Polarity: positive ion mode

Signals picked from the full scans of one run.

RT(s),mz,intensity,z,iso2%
6,331.261,4.1e4,-,-
11,331.262,4.9e4,-,-
11,331.225,1.9e4,-,-
14,383.217,9.0e4,-,-
14,353.303,8.3e4,-,-
14,368.402,7.7e4,-,-
14,372.330,7.2e4,-,-
14,368.386,5.8e4,-,-
14,375.366,5.6e4,-,-
14,381.350,5.2e4,-,-
14,364.315,4.9e4,-,-
14,378.218,3.5e4,-,-
14,387.194,3.5e4,-,-
14,388.282,2.9e4,-,-
14,389.048,2.6e4,-,-
14,356.389,2.1e4,-,-
14,367.130,2.0e4,-,-
14,383.331,4.0e5,-,-
14,385.347,3.3e5,-,-
14,376.318,3.0e5,-,-
14,391.230,1.4e5,1,-
14,377.301,1.1e5,-,-
14,398.295,1.1e5,-,-
14,384.361,8.8e4,-,-
14,353.324,8.6e4,-,-
14,373.097,6.7e4,-,-
14,379.318,6.0e4,-,-
14,375.274,5.7e4,-,-
14,388.394,4.1e4,-,-
14,350.987,3.8e4,-,-
14,372.227,3.7e4,-,-
14,390.322,3.2e4,-,-
14,351.289,3.0e4,-,-
14,363.251,2.7e4,-,-
14,382.367,2.6e4,-,-
14,368.248,2.6e4,-,-
14,355.184,2.6e4,-,-
14,351.308,2.5e4,-,-
14,371.256,2.3e4,-,-
14,351.179,2.0e4,-,-
